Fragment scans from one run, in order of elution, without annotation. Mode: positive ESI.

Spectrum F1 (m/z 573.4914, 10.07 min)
95.0846, 27
123.0434, 21
153.0508, 18
179.0669, 14
193.0812, 19
209.0741, 15
237.1087, 16
570.3223, 16
571.4289, 19
571.4686, 39
573.4939, 999

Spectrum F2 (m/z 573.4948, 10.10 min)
83.0846, 16
121.1002, 23
123.0413, 47
181.0814, 15
235.1296, 16
253.1074, 14
295.1534, 15
367.1747, 14
571.3657, 14
571.4658, 37
573.4933, 999

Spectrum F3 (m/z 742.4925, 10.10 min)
95.0853, 65
184.0731, 130
306.2776, 519
307.2816, 178
308.2921, 336
309.2990, 83
310.3078, 68
337.2741, 64
461.2017, 70
575.5102, 64
598.4941, 104
599.4951, 111
601.5182, 144
603.5359, 196
604.5369, 72
605.5479, 239
719.4804, 58
742.4908, 999

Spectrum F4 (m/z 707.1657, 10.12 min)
149.0432, 15
184.0724, 14
223.0640, 25
225.0546, 14
286.0058, 16
293.2128, 20
301.0577, 18
341.0195, 14
355.0717, 31
356.0727, 20
357.0681, 40
361.0248, 22
373.0960, 19
431.0860, 20
447.1183, 13
703.4553, 19
703.7884, 13
707.1660, 999

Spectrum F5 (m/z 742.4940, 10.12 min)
184.0721, 235
306.2778, 599
307.2831, 112
308.2930, 414
309.2962, 97
310.3092, 103
337.2715, 85
339.2860, 101
461.2026, 159
575.4999, 106
597.4811, 114
598.4867, 410
599.4988, 261
601.5128, 140
603.5356, 307
604.5344, 119
605.5497, 333
742.4915, 999

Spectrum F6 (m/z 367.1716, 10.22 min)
123.0410, 728
179.1060, 435
193.1214, 429
209.0785, 999
237.1082, 638
284.2959, 638
365.1501, 581
365.1902, 728

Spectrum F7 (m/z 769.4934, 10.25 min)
95.0867, 40
109.1019, 34
123.1165, 34
164.0090, 26
184.0722, 231
195.0013, 292
263.2367, 46
306.2758, 34
337.2701, 40
457.2337, 30
575.4993, 47
631.5620, 999
632.5642, 302
633.5651, 52
766.1639, 35
766.5037, 52
766.8364, 57
769.4917, 108

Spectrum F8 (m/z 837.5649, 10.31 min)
135.1152, 27
146.9800, 47
184.0746, 80
197.0776, 33
207.9958, 25
575.5056, 31
577.5143, 138
578.5229, 76
651.5241, 27
653.5450, 31
777.5380, 38
835.5911, 32
837.5666, 999

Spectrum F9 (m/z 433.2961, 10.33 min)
164.9844, 421
179.0001, 999
180.0006, 91
180.9791, 290
194.9955, 492
195.9961, 126
196.9722, 204
197.0107, 546
198.9889, 293
210.9897, 310
213.0070, 458
214.9863, 182
229.0003, 294
230.0010, 145
247.0124, 153
249.0807, 94
267.0901, 164
433.2907, 217

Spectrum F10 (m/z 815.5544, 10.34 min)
86.0952, 31
115.0751, 16
146.9841, 44
184.0726, 732
185.0753, 54
506.3601, 18
606.5441, 33
628.5368, 18
629.5414, 51
630.5493, 30
631.5585, 24
752.5316, 19
753.5246, 15
811.6004, 31
812.4809, 16
812.5991, 60
813.6182, 39
815.5539, 999

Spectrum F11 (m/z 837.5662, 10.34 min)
123.0402, 26
184.0732, 121
207.9971, 63
209.0778, 27
221.1145, 25
237.1074, 34
271.1180, 26
575.5005, 84
576.4958, 59
577.5145, 207
578.5214, 104
579.5176, 23
651.5276, 30
653.5466, 29
834.5848, 44
835.6044, 47
837.5685, 999

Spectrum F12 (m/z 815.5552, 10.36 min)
86.0962, 14
137.0556, 11
146.9812, 39
184.0730, 428
185.0749, 26
186.1213, 11
506.3590, 11
605.5416, 9
628.5260, 15
629.5448, 33
630.5483, 11
631.5588, 9
752.5153, 13
753.5215, 11
811.5896, 13
812.6089, 42
813.6155, 17
815.5552, 999

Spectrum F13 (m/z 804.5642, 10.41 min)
86.0946, 148
117.0921, 188
146.9811, 999
175.1299, 150
389.2496, 269
447.2917, 199
505.3380, 193
563.3815, 159
603.5320, 211
604.5335, 165
625.5135, 663
626.5188, 170
737.4942, 143
749.5092, 524
750.5210, 206
800.5333, 193
801.0350, 371
801.5341, 349

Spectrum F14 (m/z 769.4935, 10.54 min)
81.0710, 47
95.0857, 46
109.1014, 40
123.0400, 39
123.1163, 47
184.0726, 321
185.0766, 45
195.0021, 672
263.2357, 76
306.2798, 52
337.2731, 65
575.5009, 102
576.5060, 38
597.4902, 48
631.5647, 999
632.5648, 317
633.5646, 55
769.4921, 145

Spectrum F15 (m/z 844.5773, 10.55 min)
117.0885, 15
184.0723, 25
251.1266, 14
272.0311, 19
575.5131, 14
597.4899, 15
701.6375, 23
702.6417, 26
791.4829, 13
827.5110, 13
841.5850, 13
844.5774, 999

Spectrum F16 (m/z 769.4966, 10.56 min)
71.0857, 37
95.0842, 36
109.1009, 38
123.1157, 46
184.0725, 301
195.0032, 544
263.2365, 53
264.2382, 32
306.2806, 46
337.2741, 56
457.2344, 32
575.5004, 98
576.5077, 40
597.4814, 38
631.5635, 999
632.5657, 325
633.5715, 39
769.4942, 165

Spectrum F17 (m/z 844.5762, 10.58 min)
117.0909, 11
137.1030, 7
179.0697, 10
184.0718, 12
283.1166, 8
327.1378, 7
439.1976, 8
563.3732, 9
657.5701, 7
701.6537, 9
702.6585, 7
841.5407, 8
842.6396, 7
844.5765, 999

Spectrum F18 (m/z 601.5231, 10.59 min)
123.0425, 62
137.0564, 59
177.1626, 42
179.1066, 53
181.0820, 79
195.0952, 70
237.1085, 50
245.0403, 42
263.2347, 43
599.3367, 61
599.4182, 47
599.4564, 73
599.5015, 96
601.5237, 999

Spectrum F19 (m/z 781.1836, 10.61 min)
184.0724, 999
355.0666, 54
356.0692, 34
357.0668, 47
781.1838, 435

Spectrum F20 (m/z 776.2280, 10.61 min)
184.0718, 413
223.0628, 253
281.0509, 139
285.0107, 166
297.0806, 120
299.0617, 353
300.0609, 103
341.0198, 207
355.0670, 834
356.0689, 262
357.0675, 128
359.0287, 196
360.0269, 103
371.1007, 155
429.0858, 203
631.5634, 999
632.5682, 689
633.5642, 185

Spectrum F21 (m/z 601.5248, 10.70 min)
123.0462, 37
179.1070, 28
181.0830, 31
209.0820, 35
223.0945, 33
309.1295, 33
598.3317, 27
598.6313, 26
599.2963, 35
599.3395, 56
599.4297, 32
599.4965, 83
599.6252, 31
601.5241, 999

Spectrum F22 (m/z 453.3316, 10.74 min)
187.0352, 999
188.0372, 78
191.0658, 30
193.0827, 25
205.0481, 51
209.0761, 42
223.0944, 35
225.0767, 23
237.1129, 27
267.1187, 32
293.1307, 21
295.1515, 24
451.1971, 22
451.2236, 29
451.2678, 44
453.3320, 135

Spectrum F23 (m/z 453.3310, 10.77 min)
123.0431, 169
166.1217, 82
184.8873, 75
187.0355, 999
188.0388, 121
195.0940, 63
197.0763, 82
209.0778, 94
235.1329, 67
237.1024, 81
270.3161, 71
295.1156, 61
393.1786, 65
451.1945, 126
451.2645, 101

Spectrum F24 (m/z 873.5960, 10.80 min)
87.0425, 11
99.0778, 11
152.0695, 10
239.1308, 14
816.5632, 11
871.5612, 11
873.5965, 999

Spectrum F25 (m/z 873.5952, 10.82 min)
165.0537, 8
175.1362, 8
251.1197, 8
808.5892, 10
871.7009, 10
873.5968, 999

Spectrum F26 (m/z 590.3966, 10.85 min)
123.0402, 61
181.0831, 65
191.0640, 26
193.0802, 23
209.0755, 27
222.1201, 25
223.0946, 34
237.1094, 38
255.1187, 30
310.3155, 49
489.3581, 26
531.4222, 30
587.4589, 54
587.5048, 80
587.5528, 202
588.4930, 45
588.5505, 90
590.3952, 999

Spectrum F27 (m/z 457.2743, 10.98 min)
123.0408, 61
177.0856, 17
181.0815, 33
193.0836, 29
197.0797, 41
207.0968, 16
211.0888, 24
221.1101, 19
255.1198, 22
311.1435, 17
313.1588, 19
455.2711, 17
455.2954, 19
455.3364, 26
457.2738, 999

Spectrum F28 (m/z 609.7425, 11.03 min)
177.0865, 39
181.0810, 31
195.0608, 22
197.0747, 30
237.1076, 23
253.1015, 19
280.2644, 24
282.2811, 23
283.2608, 28
310.3113, 26
327.1419, 24
365.1565, 21
380.2464, 20
606.3617, 24
606.4125, 32
607.3751, 21
607.5177, 29
609.7420, 999

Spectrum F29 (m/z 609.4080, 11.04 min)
193.0814, 16
237.1090, 24
251.1242, 24
280.2635, 22
283.2598, 22
295.1448, 29
347.1449, 19
367.1689, 19
406.2568, 17
447.2774, 17
607.3088, 23
607.4094, 26
607.5233, 28
609.4070, 999

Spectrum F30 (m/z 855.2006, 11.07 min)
223.0640, 116
285.0074, 66
299.0570, 124
300.0620, 92
341.0171, 81
343.0165, 70
355.0681, 376
356.0688, 294
357.0651, 264
358.0657, 70
359.0273, 86
360.0275, 72
361.0262, 121
371.0991, 103
372.0987, 75
373.0964, 116
429.0871, 80
855.2015, 999

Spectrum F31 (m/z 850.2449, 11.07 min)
149.0446, 80
223.0632, 254
225.0427, 85
281.0475, 148
285.0089, 135
299.0620, 345
300.0648, 89
341.0155, 177
355.0670, 999
356.0671, 477
357.0667, 158
359.0262, 313
360.0255, 85
371.0990, 294
372.0989, 117
373.0924, 145
429.0858, 280
430.0867, 100

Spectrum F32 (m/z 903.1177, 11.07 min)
621.4096, 16
901.6162, 78
903.1157, 999

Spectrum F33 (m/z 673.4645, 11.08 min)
95.0849, 105
123.0401, 159
123.1146, 102
137.0573, 168
155.0077, 132
165.0585, 98
183.0638, 111
237.1118, 95
239.2345, 125
251.1209, 116
313.2723, 131
329.1577, 170
575.5024, 999
576.5044, 364
577.5086, 216
671.4695, 99
671.5770, 154
671.6813, 137

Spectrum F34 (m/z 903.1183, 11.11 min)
186.1230, 19
901.6042, 42
903.1177, 999

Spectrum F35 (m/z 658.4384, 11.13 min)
123.0410, 64
181.0792, 53
191.0674, 31
195.0934, 33
197.0795, 68
197.1180, 33
205.0860, 35
209.0772, 33
223.0945, 37
225.0710, 26
235.1292, 33
267.1187, 42
341.1571, 38
655.4837, 35
655.5426, 47
656.5307, 28
656.5639, 31
658.4364, 999

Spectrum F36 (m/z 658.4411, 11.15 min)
89.0599, 44
177.0861, 48
195.0940, 53
209.0765, 73
223.0907, 93
237.1050, 44
323.1536, 50
325.1583, 66
329.1512, 50
337.2028, 60
343.1697, 44
351.1718, 66
599.5297, 52
655.3331, 48
655.4788, 52
655.5618, 178
656.5692, 61
658.4395, 999

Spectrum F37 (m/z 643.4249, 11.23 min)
123.0403, 67
137.0552, 42
193.1174, 30
195.0950, 40
197.0742, 69
209.0771, 35
237.1041, 31
253.1057, 33
271.1125, 43
325.1590, 38
339.1350, 30
640.4121, 58
641.3267, 30
641.4298, 32
641.4973, 33
641.7229, 30
641.9129, 59
643.4261, 999

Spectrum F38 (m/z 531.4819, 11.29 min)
123.0377, 43
181.0823, 48
197.0781, 57
209.0760, 41
237.1093, 62
271.1144, 52
473.3171, 35
529.2886, 46
529.3450, 32
529.4114, 78
531.4827, 999

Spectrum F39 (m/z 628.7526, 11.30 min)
123.0402, 39
137.0559, 27
179.1024, 22
181.0831, 36
197.0753, 21
209.0807, 14
217.1038, 13
235.1259, 14
237.1064, 31
307.1500, 13
355.0693, 18
365.1707, 15
367.1720, 19
369.1870, 14
381.1870, 13
625.2968, 34
625.3795, 48
628.7533, 999

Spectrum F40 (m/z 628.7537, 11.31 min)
123.0400, 16
177.0866, 15
181.0809, 23
195.0968, 14
209.0833, 14
221.1194, 14
223.0892, 18
237.1050, 15
323.1407, 21
335.1515, 16
369.1863, 14
383.1999, 17
409.2626, 17
625.3190, 15
625.3828, 19
626.3936, 18
626.6581, 16
628.7540, 999

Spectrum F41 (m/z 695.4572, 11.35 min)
120.9631, 75
211.0901, 44
263.2335, 61
295.1505, 52
575.5006, 310
576.5087, 137
577.5109, 125
597.4809, 457
598.4834, 230
599.4966, 164
601.5179, 43
677.4577, 45
692.1261, 495
692.4615, 999
692.7974, 547
693.1255, 316
693.4623, 207
695.4592, 251

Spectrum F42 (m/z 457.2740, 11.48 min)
125.0182, 20
137.0561, 18
179.0680, 19
181.0838, 19
191.0675, 16
193.0822, 26
195.0953, 17
209.0769, 23
211.0925, 18
221.1137, 15
237.1082, 38
255.1172, 16
311.1430, 19
313.1555, 20
455.2293, 31
455.2670, 20
455.2984, 19
457.2744, 999

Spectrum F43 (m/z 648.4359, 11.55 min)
123.0400, 16
181.0846, 18
193.0794, 15
197.0763, 16
209.0837, 18
237.1080, 23
251.1236, 16
255.1155, 15
267.1182, 19
269.1324, 16
323.1438, 14
343.1704, 17
447.2993, 14
645.3194, 16
645.4354, 31
645.4945, 27
648.4351, 999

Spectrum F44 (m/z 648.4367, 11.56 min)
87.0465, 16
123.0401, 23
137.0555, 24
197.0809, 16
209.0782, 32
237.1129, 16
251.1273, 19
329.1570, 17
563.3679, 15
645.4073, 43
645.4899, 17
645.5470, 18
648.4341, 999

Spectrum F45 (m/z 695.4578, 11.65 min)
109.1019, 90
120.9666, 190
137.1312, 87
209.0743, 74
221.1126, 72
223.0913, 101
575.4985, 502
576.5004, 240
577.5055, 160
597.4828, 999
598.4849, 347
599.4906, 233
600.4963, 74
601.5067, 70
692.4376, 76
693.4141, 116
693.4601, 137
695.4605, 382

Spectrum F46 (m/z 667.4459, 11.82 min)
123.0401, 39
181.0853, 43
193.0847, 37
197.0728, 37
209.0795, 68
226.9537, 52
237.1124, 37
293.1644, 43
311.1471, 39
311.2904, 38
323.1479, 37
664.4612, 73
665.3839, 38
665.5303, 46
665.5645, 81
667.4478, 999

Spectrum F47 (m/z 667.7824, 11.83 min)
123.0399, 36
179.1077, 31
181.0810, 63
193.0812, 23
195.0966, 36
197.0755, 44
216.9177, 24
227.1288, 27
267.1171, 27
281.1337, 23
311.2914, 55
332.2183, 23
367.1674, 40
381.1833, 29
665.3507, 42
665.4399, 27
665.5413, 63
667.7830, 999

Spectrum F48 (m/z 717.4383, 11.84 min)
120.9672, 100
123.0405, 74
124.9378, 87
195.0953, 68
197.0770, 84
237.1112, 54
295.1510, 52
437.1985, 234
438.2016, 83
461.2023, 183
599.4980, 91
601.5073, 52
602.5185, 54
621.4774, 99
623.5043, 102
715.3626, 71
715.4227, 65
717.4379, 999

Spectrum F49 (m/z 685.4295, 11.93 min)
123.0413, 23
181.0783, 13
191.1033, 13
193.0793, 12
267.1175, 16
269.1390, 20
309.1689, 11
343.1671, 13
399.1924, 12
667.4642, 21
667.7817, 22
682.1194, 42
682.4553, 80
682.7924, 56
683.1277, 16
683.4359, 45
683.5619, 16
685.4318, 999

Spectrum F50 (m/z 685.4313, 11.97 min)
685.4316, 999

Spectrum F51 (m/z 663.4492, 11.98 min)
123.0399, 40
327.0765, 36
383.1420, 61
427.1864, 43
439.2003, 338
440.2046, 150
495.2645, 999
496.2638, 308
497.2679, 74
551.3241, 575
552.3257, 271
553.3269, 44
607.3871, 338
608.3936, 175
609.3900, 48
660.4304, 54
661.5043, 33
663.4528, 134

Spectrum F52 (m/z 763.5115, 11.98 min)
101.0702, 999
175.0336, 51

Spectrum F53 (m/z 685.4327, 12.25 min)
115.9640, 24
123.0414, 85
181.0841, 39
191.0663, 31
197.0744, 34
237.1090, 43
253.1052, 36
277.1412, 26
291.1139, 24
363.1378, 24
411.1875, 25
615.4909, 79
616.4934, 23
682.4564, 24
683.4388, 55
685.4318, 999

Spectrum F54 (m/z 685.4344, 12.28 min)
123.0417, 45
181.0857, 23
237.1083, 38
253.1037, 44
313.1655, 27
339.1468, 26
369.1871, 22
397.2163, 25
615.4890, 38
682.3502, 24
683.4199, 41
685.4312, 999

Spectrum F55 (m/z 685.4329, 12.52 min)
123.0404, 59
137.0556, 115
181.0827, 46
197.0766, 70
221.1238, 48
223.0938, 49
226.9501, 49
237.1099, 90
273.1488, 54
321.1726, 50
325.1618, 54
369.1838, 63
395.2045, 55
421.1923, 46
683.3829, 55
683.4537, 83
683.6172, 91
685.4319, 999

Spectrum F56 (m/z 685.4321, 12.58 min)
123.0424, 101
132.9865, 41
179.0669, 42
181.0831, 44
183.0672, 37
209.0813, 50
211.0934, 43
221.1140, 65
237.1086, 44
251.1277, 54
255.1177, 44
267.1159, 42
311.1537, 37
329.1551, 50
367.1680, 51
683.4305, 85
683.6283, 75
685.4364, 999

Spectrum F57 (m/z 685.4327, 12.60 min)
123.0410, 56
137.0568, 83
197.0777, 63
211.0963, 74
223.0930, 66
255.1142, 43
269.1290, 62
329.1556, 49
341.1566, 46
683.3061, 51
683.4307, 101
683.5685, 64
683.6370, 62
685.4348, 999

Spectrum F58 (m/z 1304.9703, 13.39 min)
683.9544, 225
684.9590, 44
685.9501, 58
701.9609, 999
702.9631, 157
703.9610, 444
704.9592, 90
711.9561, 178
713.9556, 106
1304.9730, 240

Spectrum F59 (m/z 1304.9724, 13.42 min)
622.0359, 32
681.9545, 21
683.9509, 153
684.9528, 36
685.9484, 78
701.9614, 999
702.9651, 143
703.9571, 388
704.9604, 55
711.9596, 218
713.9546, 73
1304.9751, 200

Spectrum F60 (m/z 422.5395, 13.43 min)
84.9595, 122
98.9752, 202
112.9904, 196
131.0021, 999
149.0105, 439
167.0224, 169
191.9592, 107
290.9260, 125
296.8972, 123
331.9531, 131

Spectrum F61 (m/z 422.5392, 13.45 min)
112.9911, 219
113.9911, 100
125.9896, 125
131.0010, 999
149.0127, 556
162.9179, 154
167.0221, 122
186.9200, 111
214.9151, 156
223.0554, 102
351.9623, 123

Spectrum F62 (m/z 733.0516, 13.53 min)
115.0363, 120
131.0004, 150
149.0123, 110
167.0212, 37
377.0150, 173
386.0193, 52
602.0273, 39
622.0292, 540
623.0352, 83
643.9113, 34
644.0096, 999
645.0140, 112

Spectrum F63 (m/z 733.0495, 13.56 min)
115.0352, 75
131.0020, 280
149.0111, 118
167.0223, 69
377.0181, 162
386.0234, 35
602.0241, 47
622.0283, 462
623.0392, 115
644.0084, 999
645.0181, 107

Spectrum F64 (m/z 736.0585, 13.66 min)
112.9940, 26
115.0365, 27
131.0011, 238
132.0040, 22
149.0117, 140
151.0070, 22
167.0249, 58
377.0155, 182
378.0182, 25
386.0185, 28
602.0282, 61
622.0303, 498
623.0323, 79
644.0103, 999
645.0117, 158

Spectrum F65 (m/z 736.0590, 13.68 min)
98.9768, 24
115.0364, 140
131.0023, 239
149.0102, 84
167.0224, 58
377.0160, 146
602.0285, 70
622.0291, 548
623.0271, 75
644.0113, 999
645.0135, 116
646.0121, 24

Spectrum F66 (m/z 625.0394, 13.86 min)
393.9716, 23
455.9881, 21
475.9941, 23
477.9899, 43
540.0063, 113
558.0167, 37
622.0290, 999
623.0320, 175

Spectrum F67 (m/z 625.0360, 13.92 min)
393.9713, 24
475.9954, 23
477.9894, 41
540.0060, 110
558.0166, 38
622.0285, 999
623.0316, 170

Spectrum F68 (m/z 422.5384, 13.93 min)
112.9898, 155
131.0018, 999
149.0124, 483
167.0232, 221

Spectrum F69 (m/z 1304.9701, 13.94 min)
643.9971, 29
683.9533, 229
684.9548, 58
685.9507, 85
701.9636, 999
702.9636, 140
703.9585, 368
704.9644, 70
711.9571, 236
713.9525, 64
724.9765, 22
1304.9733, 169

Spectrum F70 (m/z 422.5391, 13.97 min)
112.9914, 268
131.0008, 999
149.0121, 529
167.0213, 124

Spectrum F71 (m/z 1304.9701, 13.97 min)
681.9531, 28
683.9521, 216
684.9616, 52
685.9460, 100
701.9609, 999
702.9597, 136
703.9592, 379
704.9752, 34
711.9595, 203
713.9564, 70
724.9756, 27
1304.9733, 173

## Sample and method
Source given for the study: food metagenome
Instrument: maXis
Extract: ethanol
Method: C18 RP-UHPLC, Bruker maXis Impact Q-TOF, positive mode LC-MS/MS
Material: food and beverage
Data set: Global Foodomics dataset 3500
Keywords: food
